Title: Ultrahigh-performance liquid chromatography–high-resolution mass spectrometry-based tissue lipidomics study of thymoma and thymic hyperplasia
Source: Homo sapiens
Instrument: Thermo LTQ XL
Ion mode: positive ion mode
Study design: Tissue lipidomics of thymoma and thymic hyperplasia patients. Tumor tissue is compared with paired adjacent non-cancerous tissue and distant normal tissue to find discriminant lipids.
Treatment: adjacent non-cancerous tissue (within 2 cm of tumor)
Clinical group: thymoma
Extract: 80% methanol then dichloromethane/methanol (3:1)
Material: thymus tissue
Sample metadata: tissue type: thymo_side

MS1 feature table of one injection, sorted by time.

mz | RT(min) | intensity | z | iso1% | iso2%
386.377 | 5.69 | 6.4e3 | - | - | -
876.557 | 5.71 | 1.0e4 | 1 | 50 | -
842.587 | 5.71 | 4.5e3 | 1 | 49 | -
158.117 | 5.71 | 3.5e3 | - | - | -
879.618 | 5.75 | 4.2e4 | 2 | 103 | -
721.582 | 5.75 | 5.5e3 | 1 | 46 | -
556.563 | 5.77 | 4.0e3 | - | - | -
161.071 | 5.81 | 3.3e3 | - | - | -
782.567 | 5.84 | 5.4e4 | 1 | 37 | 8
540.515 | 5.86 | 2.8e4 | - | - | -
540.558 | 5.86 | 2.5e4 | 1 | 35 | 12
541.550 | 5.86 | 1.4e4 | 1 | 21 | -
540.601 | 5.88 | 5.5e3 | - | - | -
541.556 | 5.90 | 1.5e4 | 1 | 20 | -
541.512 | 5.90 | 1.2e4 | - | - | -
906.256 | 5.90 | 4.2e3 | - | - | -
135.135 | 5.91 | 7.1e3 | - | - | -
198.698 | 5.93 | 4.5e3 | - | - | -
794.787 | 5.93 | 3.5e3 | - | - | -
135.386 | 5.93 | 2.9e3 | - | - | -
540.504 | 5.95 | 1.5e4 | 1 | 44 | -
540.482 | 5.95 | 8.3e3 | 1 | 42 | -
566.548 | 5.95 | 7.6e3 | 1 | 39 | -
640.564 | 5.95 | 3.8e3 | - | - | -
540.660 | 5.95 | 3.6e3 | - | - | -
857.604 | 5.97 | 2.9e4 | 2 | 114 | -
701.556 | 5.97 | 8.8e3 | 1 | 46 | -
198.696 | 5.97 | 4.4e3 | - | - | -
540.459 | 5.97 | 4.4e3 | - | - | -
540.636 | 5.97 | 4.1e3 | - | - | -
540.427 | 5.97 | 3.7e3 | - | - | -
540.647 | 5.97 | 3.6e3 | - | - | -
794.773 | 5.97 | 3.2e3 | - | - | -
273.493 | 6.00 | 5.4e3 | - | - | -
652.447 | 6.00 | 3.2e3 | - | - | -
196.808 | 6.02 | 7.5e3 | - | - | -
837.095 | 6.02 | 4.1e3 | - | - | -
836.657 | 6.02 | 3.1e3 | 1 | 54 | -
429.199 | 6.02 | 3.0e3 | - | - | -
835.591 | 6.07 | 2.3e4 | 2 | 104 | -
